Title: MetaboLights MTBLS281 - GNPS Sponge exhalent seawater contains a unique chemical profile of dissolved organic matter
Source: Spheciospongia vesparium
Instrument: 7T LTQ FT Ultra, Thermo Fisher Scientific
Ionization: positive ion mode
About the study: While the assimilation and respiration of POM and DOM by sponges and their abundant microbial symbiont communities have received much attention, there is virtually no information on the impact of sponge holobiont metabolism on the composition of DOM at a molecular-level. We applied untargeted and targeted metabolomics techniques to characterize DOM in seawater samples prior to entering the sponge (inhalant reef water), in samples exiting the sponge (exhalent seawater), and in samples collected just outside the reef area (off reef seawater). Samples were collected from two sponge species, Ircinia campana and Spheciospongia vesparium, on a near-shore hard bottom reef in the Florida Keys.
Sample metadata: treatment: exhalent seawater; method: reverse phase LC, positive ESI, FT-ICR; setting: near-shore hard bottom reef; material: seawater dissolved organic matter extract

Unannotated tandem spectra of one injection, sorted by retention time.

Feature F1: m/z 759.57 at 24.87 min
strong (>30%): 453.817 701.290 723.535 741.032
medium (5-30%): 351.364 369.322 379.349 389.094 395.064 451.227 464.216 567.075 576.136 639.581 645.132 675.364 691.573 702.997

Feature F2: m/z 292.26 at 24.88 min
strong (>30%): 219.148
medium (5-30%): 246.100 250.117 264.212 274.153 275.137
weak (<5%): 175.204 206.196 221.046 232.264 233.065 233.950 247.170 248.058 251.029 260.306 277.136

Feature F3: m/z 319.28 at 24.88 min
strong (>30%): 301.198
medium (5-30%): 133.114 201.008 205.252 217.101 233.154 259.056 259.938 261.172 263.078 273.126 275.314 277.057 283.297 288.277 289.017 291.060 302.053

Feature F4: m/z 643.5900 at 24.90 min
strong (>30%): 293.075 546.299 585.254 600.389 607.161 625.149
medium (5-30%): 325.087 331.055 403.966 411.487 416.406 459.214 469.488 473.230 518.377 522.933 527.522 599.387

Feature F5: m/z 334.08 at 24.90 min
strong (>30%): 306.210 315.141 316.116
medium (5-30%): 226.181 231.093 254.317 260.190 270.032 272.207 274.162 275.145 288.251 289.128 291.156 297.820 307.036 317.193 319.327

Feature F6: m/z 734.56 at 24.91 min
strong (>30%): 418.277 613.070 673.492 698.260 716.425
medium (5-30%): 348.099 374.425 454.675 461.391 521.037 606.406 658.202 662.253 672.408 689.923 691.401 699.429 717.183

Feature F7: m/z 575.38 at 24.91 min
strong (>30%): 502.930 557.027 558.200
medium (5-30%): 295.240 299.288 345.334 351.198 375.282 447.306 459.271 513.136 514.928 517.161 531.873 539.342 545.145 546.852 557.631

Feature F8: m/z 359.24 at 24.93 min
strong (>30%): 341.209 359.240
medium (5-30%): 176.902 255.268 286.070 296.891 299.267 303.204 313.286 315.221 323.162 330.294 331.148 332.072 342.066 343.149
weak (<5%): 164.926 314.141

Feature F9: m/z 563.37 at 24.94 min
strong (>30%): 283.173 419.260 429.144 435.477 449.893 501.175 505.295 513.059 517.263 519.382 544.300 544.885 545.596 554.712
medium (5-30%): 434.924 467.516 489.246 495.378

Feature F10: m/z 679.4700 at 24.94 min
strong (>30%): 679.477
medium (5-30%): 325.212 376.345 425.365 438.211 476.999 551.373 562.907 621.465 633.595 635.362 661.169
weak (<5%): 261.295 369.065 399.136 615.146 620.189 662.491

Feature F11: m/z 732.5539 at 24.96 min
strong (>30%): 251.199 254.162 319.066 377.109 434.747 508.573 542.116 545.905 596.306 605.411 619.419 668.743 671.161 686.031 696.143 697.100 714.435 715.262

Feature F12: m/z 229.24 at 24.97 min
strong (>30%): 173.096 187.105 201.061 211.105
medium (5-30%): 88.080 102.072 102.970 109.941 115.994 130.036 150.989 159.058 169.969 186.220 188.121 212.139 214.168 215.131

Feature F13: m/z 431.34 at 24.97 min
strong (>30%): 413.232
medium (5-30%): 208.187 255.157 287.216 315.178 334.204 341.387 359.074 372.967 387.284 395.007 414.084
weak (<5%): 289.300 321.208 367.371 369.330 396.782 399.102

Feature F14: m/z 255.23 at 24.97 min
strong (>30%): 237.093
medium (5-30%): 143.110 185.061 191.211 195.022 197.090 199.147 209.032 210.100 212.123 213.023 219.104 227.236 238.041 240.057 240.893
weak (<5%): 214.022 223.258

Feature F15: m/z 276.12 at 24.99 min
strong (>30%): 258.109
medium (5-30%): 163.060 164.073 189.997 202.202 203.167 205.145 215.145 217.196 218.206 229.191 230.241 232.107 245.999 248.183 257.084 258.999 260.261

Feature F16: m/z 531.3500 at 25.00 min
strong (>30%): 331.339 487.274 513.300
medium (5-30%): 305.035 347.783 368.874 370.005 403.423 469.159 472.382 473.376 475.142 485.111 494.984 495.561 496.377 514.270 522.696

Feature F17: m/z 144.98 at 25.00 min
strong (>30%): 98.903 127.038
medium (5-30%): 61.058 71.964 87.977 88.962 96.856 101.994 108.889 116.156 117.026 128.066
weak (<5%): 69.043 114.046

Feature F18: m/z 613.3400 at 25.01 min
strong (>30%): 379.214 385.454 397.998 417.130 466.928 485.314 534.662 549.332 554.221 555.187 569.568 570.203 575.137 595.278 596.360
medium (5-30%): 330.198 461.104 523.401

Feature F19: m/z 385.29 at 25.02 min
strong (>30%): 385.286
medium (5-30%): 257.168 341.213 349.172 367.086 368.116
weak (<5%): 197.012 229.077 313.209 316.734 325.104 327.118 339.031 339.909 341.978 352.131 353.243 354.942

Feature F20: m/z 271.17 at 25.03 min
strong (>30%): 149.099 227.074 239.149 253.156
medium (5-30%): 171.094 173.090 187.013 207.193 211.111 215.122 217.224 224.978 226.100 228.196 229.226 234.947 243.251 254.155

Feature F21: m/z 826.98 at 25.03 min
strong (>30%): 808.257 808.981
medium (5-30%): 405.204 421.230 433.162 482.373 487.196 577.938 586.480 665.579 696.515 698.106 699.221 737.567 747.652 768.631 787.832 797.480

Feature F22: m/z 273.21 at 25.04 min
strong (>30%): 199.142 240.987 255.065
medium (5-30%): 184.918 203.219 213.078 213.944 216.935 226.981 229.073 230.204 231.070 237.046 242.998 245.226 246.239 256.167 259.167

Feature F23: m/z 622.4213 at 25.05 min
strong (>30%): 269.149 331.112 369.271 476.998 489.415 511.398 518.319 558.286 562.396 565.355 576.197 577.088 579.289 586.311 587.282 595.502 604.441 605.245

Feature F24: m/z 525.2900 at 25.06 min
strong (>30%): 507.221
medium (5-30%): 164.984 177.924 241.227 391.726 397.121 433.183 435.155 461.384 465.423 466.169 481.102 482.303 493.213 496.799 508.083 509.406 516.618

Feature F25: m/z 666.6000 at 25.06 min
strong (>30%): 648.068 649.346
medium (5-30%): 317.917 340.066 385.187 424.139 461.365 479.276 490.100 538.431 565.967 567.054 569.164 585.161 608.089 615.058 629.969 648.591

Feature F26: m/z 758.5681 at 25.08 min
strong (>30%): 348.935 381.247 461.117 484.364 518.315 678.571 695.395 700.062 700.615 714.517 721.397 722.756 726.079 727.999 740.198 744.873
medium (5-30%): 552.566 623.099

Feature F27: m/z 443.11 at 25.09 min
strong (>30%): 255.194 315.158 399.227 424.197 425.411
medium (5-30%): 227.186 237.298 261.254 279.003 297.162 316.300 359.166 397.308 398.320 407.132 415.237 424.876 426.273

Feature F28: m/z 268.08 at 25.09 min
strong (>30%): 193.970 250.166
medium (5-30%): 208.252 240.284
weak (<5%): 152.026 182.103 209.033 212.104 223.261 225.089 226.054 227.032 232.081 238.229 239.222 249.290 253.010

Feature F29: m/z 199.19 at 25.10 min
strong (>30%): 139.157 171.123 180.991 182.099
medium (5-30%): 68.992 70.053 70.896 82.893 94.025 97.096 108.025 109.891 124.930 126.134 153.100 157.172 163.103 167.014

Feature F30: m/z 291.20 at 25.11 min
strong (>30%): 235.073 259.155
medium (5-30%): 231.004 245.057 246.048 249.105 263.160 273.088 274.171
weak (<5%): 108.921 125.080 179.010 216.266 218.034 233.215 247.256 255.213 264.227

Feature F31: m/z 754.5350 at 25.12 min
strong (>30%): 571.415 695.440
medium (5-30%): 345.066 418.339 469.099 493.097 509.348 572.180 625.247 633.908 674.387 686.449 710.928 722.326 724.154 726.156 727.836 736.680

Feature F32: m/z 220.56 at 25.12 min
strong (>30%): 202.102 203.011
medium (5-30%): 148.061 160.119 161.138 162.132 164.141 174.161 175.115 176.108 177.083 178.101 179.118 180.127 192.012 193.065 204.211 205.181

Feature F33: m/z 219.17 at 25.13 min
strong (>30%): 201.110 203.072
medium (5-30%): 135.040 136.035 149.147 151.133 159.051 160.970 163.160 173.922 175.068 176.128 177.070 178.167 189.155 191.176 202.165
weak (<5%): 118.863

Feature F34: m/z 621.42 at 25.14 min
strong (>30%): 429.132 575.394 603.167 604.137
medium (5-30%): 333.302 447.389 448.296 481.509 483.135 493.351 526.272 538.367 561.330 563.257 568.260 577.199 590.958 592.824

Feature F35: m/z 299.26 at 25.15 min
strong (>30%): 281.124
medium (5-30%): 171.138 227.180 228.147 229.026 239.207 240.125 253.158 255.117 255.972 263.212 267.197 271.082 282.142
weak (<5%): 241.117 243.151 257.111 258.222

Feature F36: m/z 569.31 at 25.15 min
strong (>30%): 365.205 441.349 464.075 525.396 526.201 550.895
medium (5-30%): 330.295 381.354 407.492 482.426 487.132 489.399 504.926 507.267 510.364 522.812 533.372 552.185

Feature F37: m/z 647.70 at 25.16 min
strong (>30%): 311.379 343.236 419.366 520.517 588.285 589.277 601.487 602.572 619.694 628.820 629.383 630.330
medium (5-30%): 388.113 417.253 545.309 585.281 587.491 604.333

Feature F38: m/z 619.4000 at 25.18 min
strong (>30%): 419.285 551.059 574.340 575.391 576.244 601.194
medium (5-30%): 367.249 409.168 422.428 440.736 455.475 503.272 532.593 545.306 560.623 583.194 592.236 592.765

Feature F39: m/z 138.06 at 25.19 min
strong (>30%): 94.996 95.891 120.974
medium (5-30%): 119.929

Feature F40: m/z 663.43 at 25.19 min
strong (>30%): 619.446 663.430
medium (5-30%): 403.416 419.308 524.303 534.992 535.873 551.335 560.488 568.806 603.218 607.179 620.425 627.506 632.263 644.575 645.250 646.087

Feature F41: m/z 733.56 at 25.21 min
strong (>30%): 275.250 351.015 373.332 383.261 411.035 425.227 525.384 543.278 546.907 605.327 608.565 660.224 688.087 689.468 715.406
medium (5-30%): 588.264 652.252 661.366

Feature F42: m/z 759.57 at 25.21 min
strong (>30%): 706.535 715.363 741.012
medium (5-30%): 425.448 437.143 446.259 487.911 503.437 518.995 540.325 618.644 631.948 639.094 641.284 693.563 714.561 741.618 742.516

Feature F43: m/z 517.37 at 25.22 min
strong (>30%): 389.246 499.145 499.933
medium (5-30%): 292.232 332.978 335.373 339.386 344.246 375.452 392.085 395.334 413.237 458.246 461.359 463.568 471.192 473.481 489.194

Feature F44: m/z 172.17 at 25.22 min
strong (>30%): 116.053 130.044
medium (5-30%): 88.947 89.988 111.974 130.899 142.016 143.918 154.001 155.076
weak (<5%): 60.002 104.073 112.918 126.033 157.007

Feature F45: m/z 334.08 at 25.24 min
strong (>30%): 315.250 316.164
medium (5-30%): 122.110 249.163 254.165 271.953 274.106 276.829 287.128 288.134 289.188 290.194 291.246 293.135 302.096 305.088 306.211 317.150

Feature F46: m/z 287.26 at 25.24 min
strong (>30%): 242.190 259.177 269.108 270.118
medium (5-30%): 95.023 128.120 151.087 184.140 218.064 219.117 227.107 228.132 230.115 241.051 244.297 246.236 256.913 260.108

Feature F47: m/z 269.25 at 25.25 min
strong (>30%): 219.150 237.177
medium (5-30%): 213.107 251.043
weak (<5%): 123.093 124.859 137.113 143.036 157.020 162.959 171.121 185.070 194.992 208.978 225.090 228.143 241.129 252.031

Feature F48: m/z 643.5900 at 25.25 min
strong (>30%): 343.209 471.778 497.401 544.072 558.602 583.229 585.394 599.225 606.954 613.852 624.918 626.226
medium (5-30%): 209.215 321.386 515.981 531.386 563.360 597.155

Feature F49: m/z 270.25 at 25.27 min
strong (>30%): 238.127
medium (5-30%): 237.209 252.033 253.117
weak (<5%): 136.082 163.158 164.102 172.110 185.238 196.045 200.100 213.231 214.124 219.204 224.103 242.059 243.068 255.282

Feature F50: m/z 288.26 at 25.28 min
strong (>30%): 270.137
medium (5-30%): 202.207 216.167 227.031 228.034 229.017 242.188 243.039 244.283 246.016 258.057 260.175 271.090 273.151
weak (<5%): 95.884 174.135 232.123 245.115

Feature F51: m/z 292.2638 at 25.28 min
strong (>30%): 219.102
medium (5-30%): 232.229 248.217 264.086 274.194 275.116
weak (<5%): 149.185 154.149 205.970 220.205 237.181 246.202 247.248 249.128 260.254 262.081 276.757 278.279

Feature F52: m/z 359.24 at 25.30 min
strong (>30%): 341.079
medium (5-30%): 183.040 206.854 272.342 278.302 288.299 295.214 299.052 301.049 305.298 312.124 313.180 313.941 316.082 317.362 323.210 342.119 344.214

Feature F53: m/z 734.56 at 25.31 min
strong (>30%): 503.326 646.406 690.519 698.898 716.411 717.187
medium (5-30%): 254.062 293.204 360.161 371.245 562.331 572.064 635.949 637.838 673.206 691.075 702.003 706.447

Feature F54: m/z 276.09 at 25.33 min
strong (>30%): 258.124
medium (5-30%): 146.121 160.127 182.000 186.128 188.168 202.009 205.216 218.226 229.224 230.092 231.218 234.061 243.915 246.175 247.292 248.175 257.163

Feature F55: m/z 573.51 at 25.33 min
strong (>30%): 504.939 555.223 556.367
medium (5-30%): 219.219 400.469 410.224 425.260 472.139 489.340 502.399 510.403 514.271 527.116 530.380 531.531 537.053 543.548 552.048

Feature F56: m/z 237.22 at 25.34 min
strong (>30%): 219.152
medium (5-30%): 94.947 108.920 121.029 123.029 135.107 149.136 163.128 190.992 209.117 219.969
weak (<5%): 81.110 96.864 137.180 176.958 178.176 192.130 195.215

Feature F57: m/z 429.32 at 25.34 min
strong (>30%): 411.161
medium (5-30%): 195.214 207.176 249.057 269.087 301.041 315.850 331.282 349.232 355.371 366.919 369.154 383.092 385.059 387.408 401.237 412.053 420.187

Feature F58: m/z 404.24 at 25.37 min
strong (>30%): 329.902
medium (5-30%): 269.742 272.944 328.916 344.360 361.176 362.219 386.096 387.287
weak (<5%): 214.067 217.109 274.074 284.294 314.233 333.201 362.995 372.150 388.103

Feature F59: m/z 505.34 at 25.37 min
strong (>30%): 299.269 447.173 461.268 477.114 487.107 488.116
medium (5-30%): 174.900 374.279 377.193 389.281 433.369 446.370 448.925 459.027 459.718 460.222 469.177 473.428

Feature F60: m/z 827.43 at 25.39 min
strong (>30%): 425.184 808.888 809.624
medium (5-30%): 406.054 408.212 518.864 537.193 545.410 637.533 698.792 728.907 742.915 747.356 783.365 784.972 789.285 796.990 797.947

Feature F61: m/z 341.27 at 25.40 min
strong (>30%): 323.095 324.103
medium (5-30%): 217.183 239.271 251.140 261.054 270.230 277.021 281.173 282.195 283.120 295.055 296.030 297.129 298.164 299.146 313.173 326.143

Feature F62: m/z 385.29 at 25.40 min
strong (>30%): 325.122 339.051 348.866 367.137 368.123
medium (5-30%): 191.155 225.914 240.012 255.174 259.019 273.228 289.283 305.193 340.093 341.291 342.207 353.075 357.348

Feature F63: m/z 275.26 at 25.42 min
strong (>30%): 106.961 257.072
medium (5-30%): 89.047 175.084 202.110 203.175 215.122 216.011 219.015 229.262 230.140 232.148 233.162 245.143 247.116 248.085 258.103 260.116

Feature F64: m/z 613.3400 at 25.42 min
strong (>30%): 340.237 372.365 410.272 420.116 503.984 507.242 549.121 559.470 569.527 576.618 577.286 580.961 595.229
medium (5-30%): 454.052 485.284 499.537 541.129 552.897

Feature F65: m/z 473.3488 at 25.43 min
strong (>30%): 413.152 431.302 455.182
medium (5-30%): 360.017 399.205 404.995 427.219 428.436 429.224 430.294 437.105 445.117 446.192 453.671 456.211
weak (<5%): 189.126 318.081 347.355

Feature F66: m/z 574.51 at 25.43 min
strong (>30%): 375.338 446.382 447.277 531.013 547.263 556.229 557.102
medium (5-30%): 259.129 381.115 402.989 414.992 482.945 503.131 513.302 515.331 539.298 543.390 565.422

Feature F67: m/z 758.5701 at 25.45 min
strong (>30%): 403.357 480.825 558.503 574.479 631.465 722.383 723.068 740.082
medium (5-30%): 419.845 467.174 570.266 588.931 643.315 659.998 676.142 679.363 680.483 741.636

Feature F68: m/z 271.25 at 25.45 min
strong (>30%): 221.136 239.174
medium (5-30%): 219.269 227.915 237.189 238.170 243.100 253.052
weak (<5%): 100.069 201.100 211.107 220.184 225.074 227.203 229.119 230.094 235.187 254.129

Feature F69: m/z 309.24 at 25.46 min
strong (>30%): 291.123
medium (5-30%): 165.191 180.088 205.122 242.272 249.125 251.066 252.209 263.090 264.223 264.969 266.222 266.937 276.966 281.161 282.258 292.217 293.202

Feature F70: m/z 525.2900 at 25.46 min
strong (>30%): 463.386 481.305 482.460 507.000 507.696 508.371
medium (5-30%): 229.044 274.990 327.829 390.239 395.318 399.266 402.828 427.027 466.974 480.299 485.337 510.172

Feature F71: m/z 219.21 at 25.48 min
strong (>30%): 95.005 121.096 134.945 149.021 163.153 177.072 201.017 203.114
medium (5-30%): 81.063 107.084 109.020 137.096 175.002 188.955 190.145 191.034 192.059 202.020

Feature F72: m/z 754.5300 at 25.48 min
strong (>30%): 695.443
medium (5-30%): 350.915 407.498 430.862 432.202 571.611 577.977 618.035 626.946 627.573 628.972 631.315 672.188 724.332 735.539 736.195 736.953 737.541

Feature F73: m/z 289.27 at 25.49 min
strong (>30%): 271.097 272.164
medium (5-30%): 215.149 216.040 218.044 219.236 229.139 230.012 231.147 243.224 244.100 245.142 246.058 247.205 253.082 257.275 260.119 261.101

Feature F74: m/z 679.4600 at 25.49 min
strong (>30%): 598.940 621.450 636.494 661.139 662.076
medium (5-30%): 343.215 367.286 391.349 433.239 446.135 483.243 561.616 579.599 607.271 619.669 622.578 659.400 663.281
